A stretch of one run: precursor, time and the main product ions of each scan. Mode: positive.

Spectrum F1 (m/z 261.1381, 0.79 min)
strong (>30%): 243.131
medium (5-30%): 129.064 132.100 156.164 175.093 185.121 220.964 242.151 243.168
weak (<5%): 244.134

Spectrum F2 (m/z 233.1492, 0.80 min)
strong (>30%): 132.104 215.136 233.146
medium (5-30%): 85.024 90.968 142.083 142.115 173.076 185.166 188.119 193.930 216.100
weak (<5%): 220.055

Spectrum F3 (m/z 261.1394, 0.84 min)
strong (>30%): 132.102 197.125 243.133
medium (5-30%): 148.059 183.095 196.130 242.109
weak (<5%): 157.093

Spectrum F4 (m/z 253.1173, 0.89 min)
strong (>30%): 207.113 253.118
medium (5-30%): 76.034 85.098 99.114 121.082 126.942 136.072 162.128 163.096 165.073 208.119 219.107 234.101 235.016
weak (<5%): 160.073

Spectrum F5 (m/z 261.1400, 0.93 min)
strong (>30%): 197.126 243.133
medium (5-30%): 101.067 132.100 139.106 143.115 188.125 198.126 202.123 213.086 217.998 244.137
weak (<5%): 187.115

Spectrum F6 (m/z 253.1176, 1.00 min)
strong (>30%): 120.076 166.083 191.085 194.108 206.137 209.096 211.980 219.111
medium (5-30%): 167.074 207.116 237.114

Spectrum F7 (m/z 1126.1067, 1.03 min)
strong (>30%): 188.066 205.094 922.012
medium (5-30%): 189.072 206.101 206.148 207.099 281.145 337.994 362.130 363.117 404.190 408.999 636.122 677.973 748.161 807.708 923.006
weak (<5%): 205.064 287.944 365.107 463.019 568.054 769.959 790.984 840.958 921.885

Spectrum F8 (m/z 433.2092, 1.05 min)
strong (>30%): 188.070 205.097 228.120
medium (5-30%): 102.052 146.061 189.061 190.072 200.973 206.100 227.078 228.085 229.113 246.123 288.152 312.154 383.190 389.076
weak (<5%): 230.257 387.054

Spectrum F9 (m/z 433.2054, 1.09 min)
strong (>30%): 188.069 205.095 228.118
medium (5-30%): 184.099 188.191 189.066 227.075 227.165 228.077 228.148 251.102 321.079 350.168 431.689

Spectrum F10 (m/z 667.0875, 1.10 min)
strong (>30%): 622.028
medium (5-30%): 176.898 211.053 231.109 231.167 262.887 264.931 267.938 288.948 292.114 315.849 359.027 362.059 362.129 362.990 381.175 400.014 420.872 428.908 441.015 465.171 575.093 623.043 631.145
weak (<5%): 471.976 475.981 522.226 539.993

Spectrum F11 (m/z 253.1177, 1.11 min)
strong (>30%): 166.082 253.115
medium (5-30%): 175.118 207.115

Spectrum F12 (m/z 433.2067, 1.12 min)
strong (>30%): 188.068 205.097 227.076
medium (5-30%): 130.062 146.053 171.073 185.165 189.072 206.100 228.120 229.124 313.176 384.267 397.202 411.170

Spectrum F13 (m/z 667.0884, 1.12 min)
strong (>30%): 622.034
medium (5-30%): 189.073 227.154 248.975 250.065 287.945 289.933 334.935 342.050 351.951 362.130 365.083 389.115 403.191 414.007 425.953 452.008 459.092 461.991 464.177 469.197 470.119 518.909 534.113 540.008 540.069
weak (<5%): 227.921 246.917 431.829 433.375 558.015 621.900 623.061

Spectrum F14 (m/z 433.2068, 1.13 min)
strong (>30%): 188.067 205.099 228.120
medium (5-30%): 142.946 186.087 189.075 201.120 206.102 206.132 211.104 213.120 223.041 226.118 227.074 227.183 228.079 228.167 229.119 268.099 316.159
weak (<5%): 132.098 208.793 226.068

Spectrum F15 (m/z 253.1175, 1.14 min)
strong (>30%): 166.082 235.113 253.116
medium (5-30%): 93.067 97.059 120.077 121.082 133.084 149.059 166.062 211.929 217.091 230.151 236.036 237.225 251.096

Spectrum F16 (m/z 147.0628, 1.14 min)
strong (>30%): 129.055
medium (5-30%): 111.050 118.059
weak (<5%): 130.066

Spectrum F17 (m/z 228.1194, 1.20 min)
strong (>30%): 86.091 118.083 144.966 183.109 211.106
medium (5-30%): 114.969 116.067 130.048 142.960 159.970 169.086 182.087 184.113 186.942

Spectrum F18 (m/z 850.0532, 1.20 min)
strong (>30%): 227.098 249.054 371.038 402.947 431.938 459.772 601.039 678.498 807.998 809.017 850.052
medium (5-30%): 164.984 205.099 256.846 277.020 448.185 485.996 513.923 543.960 546.125 559.017 588.001 607.035 611.091 646.043 656.012 673.108 675.985 703.520 705.090 722.052 729.076 762.573 788.976 813.013 827.190

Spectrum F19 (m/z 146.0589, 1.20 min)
strong (>30%): 101.059 129.051 146.059
medium (5-30%): 87.954 111.043
weak (<5%): 128.978

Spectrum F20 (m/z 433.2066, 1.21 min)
strong (>30%): 188.068 205.095 228.116
medium (5-30%): 114.051 140.072 170.060 189.075 190.070 226.105 227.040 227.080 229.115 229.157 287.141 336.153 339.051
weak (<5%): 296.170 311.156

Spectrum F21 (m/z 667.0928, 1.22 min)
strong (>30%): 622.032
medium (5-30%): 228.121 237.119 245.951 267.013 351.957 415.963 465.723 477.978 481.156 494.863 504.122 504.245 558.009 620.344 622.218 623.014
weak (<5%): 248.917 554.897 622.931 624.019 624.659

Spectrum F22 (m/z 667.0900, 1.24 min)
strong (>30%): 622.027
medium (5-30%): 176.070 188.073 284.871 291.931 327.031 353.980 365.210 391.967 395.956 415.956 437.002 446.085 458.199 460.398 461.114 464.147 477.991 480.032 502.184 517.091 521.060 539.038 540.126 540.997 557.998 567.074 622.100 623.037 629.199
weak (<5%): 267.066 290.051 453.323 464.208 540.005 543.182

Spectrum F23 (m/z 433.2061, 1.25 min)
strong (>30%): 188.068 205.096 228.125
medium (5-30%): 189.069 206.096 207.102 210.050 227.075 227.142 229.128 331.872 370.201 395.838 424.201
weak (<5%): 227.103 360.108 387.022 394.924 431.267

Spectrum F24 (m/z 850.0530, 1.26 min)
strong (>30%): 808.004
medium (5-30%): 235.977 249.069 262.109 311.091 315.153 324.940 339.912 354.888 359.010 361.015 382.872 400.934 444.109 451.964 453.025 503.939 524.960 537.147 542.906 563.937 581.043 586.874 617.532 623.169 666.166 673.237 675.974 809.015 809.582 810.038 811.126 850.051
weak (<5%): 316.968 403.025 427.225

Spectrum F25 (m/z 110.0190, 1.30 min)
strong (>30%): 98.509
medium (5-30%): 90.573 90.591 110.016

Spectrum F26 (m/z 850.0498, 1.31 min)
strong (>30%): 808.002 850.057
medium (5-30%): 205.096 227.074 248.918 276.981 299.920 360.953 396.966 411.950 433.906 471.966 476.938 499.074 543.966 587.017 607.164 636.653 655.984 675.987 694.017 765.136 808.988 809.098 832.036
weak (<5%): 205.071 207.129 421.246 461.141 480.018 562.085 583.964

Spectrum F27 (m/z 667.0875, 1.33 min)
strong (>30%): 622.026
medium (5-30%): 173.077 206.104 216.088 251.111 287.943 332.954 346.057 353.968 364.140 375.923 396.362 428.159 465.140 520.013 594.065 606.065 623.032
weak (<5%): 453.158 495.170 539.990 558.031 558.823 568.152 574.970 589.063 622.656 624.019

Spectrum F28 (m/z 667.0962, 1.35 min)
strong (>30%): 622.026
medium (5-30%): 210.044 213.034 227.929 243.932 289.957 333.948 367.032 387.178 388.051 421.066 463.109 478.999 511.238 511.926 532.860 623.048 624.012
weak (<5%): 270.932

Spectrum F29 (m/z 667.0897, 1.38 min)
strong (>30%): 622.027
medium (5-30%): 188.060 205.107 214.073 244.007 261.050 265.953 316.865 332.954 341.015 348.990 369.140 391.977 393.970 395.965 411.770 455.997 460.994 461.112 463.101 477.983 478.985 539.993 558.033 569.343 591.921 612.223 623.025 628.164 629.004 648.049 663.972
weak (<5%): 333.950 455.959

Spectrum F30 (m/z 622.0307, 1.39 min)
strong (>30%): 622.027
medium (5-30%): 188.069 243.941 244.911 286.946 333.966 391.965 393.981 395.956 412.982 540.002
weak (<5%): 227.930 227.980 263.950 270.921 279.067 312.955 331.960 351.963 352.239 370.950 371.961 398.014 409.106 455.974 472.033 476.005 477.984 480.995 558.045 565.053

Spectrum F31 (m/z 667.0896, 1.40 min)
strong (>30%): 622.026
medium (5-30%): 227.066 229.922 277.032 370.942 371.976 395.170 415.971 455.999 465.041 519.167 535.014 548.068 623.026
weak (<5%): 188.068 316.946 426.213 435.995 562.034

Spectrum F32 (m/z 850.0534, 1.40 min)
strong (>30%): 808.004
medium (5-30%): 227.075 227.105 243.060 295.973 325.137 327.931 342.044 347.025 380.054 400.956 444.979 497.216 535.781 538.901 632.052 675.990 681.020 700.969 761.111 807.084 808.977 810.002
weak (<5%): 563.982 644.195 767.075

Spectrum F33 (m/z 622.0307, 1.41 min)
strong (>30%): 622.025
medium (5-30%): 205.083 226.918 228.905 267.941 271.968 330.225 352.958 409.073 460.219 540.005 541.008
weak (<5%): 180.899 212.919 248.926 250.974 268.988 274.936 286.990 288.933 289.971 293.007 309.950 312.947 331.960 349.962 403.987 419.073 455.988 476.005 478.972 483.110 558.042 564.088 567.963 601.981

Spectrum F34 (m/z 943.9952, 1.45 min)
strong (>30%): 133.981 227.083 342.820 447.974 532.906 545.074 582.835 669.044 682.975 702.049 775.540 793.321 811.894 830.030 832.905 871.838 940.872
medium (5-30%): 383.768 514.983 606.601 788.046 804.100

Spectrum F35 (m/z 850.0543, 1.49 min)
strong (>30%): 808.002
medium (5-30%): 248.962 314.084 317.939 328.977 359.959 415.024 451.959 471.962 487.219 524.168 528.228 543.964 553.091 583.967 622.232 623.697 655.976 675.968 685.998 693.071 734.916 776.087 807.378 808.133 809.029
weak (<5%): 792.097 811.350

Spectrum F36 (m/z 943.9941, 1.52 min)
strong (>30%): 943.992
medium (5-30%): 274.083 331.060 332.190 337.043 364.042 434.948 455.111 510.817 593.161 678.064 687.100 754.868 769.078 769.454 773.832 774.924 789.329 790.857 814.023 869.137 869.849 888.563 930.079

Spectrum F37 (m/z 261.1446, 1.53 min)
strong (>30%): 132.100 261.141
medium (5-30%): 86.097 198.109 213.090 245.087
weak (<5%): 84.041 116.067 151.057 215.126 225.116 243.075 243.132 244.107 245.112 247.013

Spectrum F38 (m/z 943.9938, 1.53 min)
strong (>30%): 251.098 943.996
medium (5-30%): 225.022 230.122 339.959 372.949 407.916 499.182 556.194 571.172 594.751 622.992 632.817 642.052 662.993 685.421 698.570 704.070 735.859 743.998 778.007 788.998 797.131 809.320 828.586 842.999 877.526 885.996

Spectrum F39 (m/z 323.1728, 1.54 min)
strong (>30%): 127.078 231.012 253.051 306.143
medium (5-30%): 136.069 177.105 235.970 248.070 281.952 299.018 307.167 307.271 321.146
weak (<5%): 150.092

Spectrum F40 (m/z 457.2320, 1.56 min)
strong (>30%): 229.118
medium (5-30%): 118.092 183.108 228.067 228.116 228.168 232.170 269.142 270.147 287.159 349.155 381.122 383.105
weak (<5%): 230.173

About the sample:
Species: Homo sapiens
Mass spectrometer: maXis
Preparation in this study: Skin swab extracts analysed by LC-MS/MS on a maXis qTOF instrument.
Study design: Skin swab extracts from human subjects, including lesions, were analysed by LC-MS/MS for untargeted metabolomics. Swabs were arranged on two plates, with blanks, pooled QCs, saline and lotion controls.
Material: skin swab extract
Project: skin swabs
Keywords: skin swabs, lesions
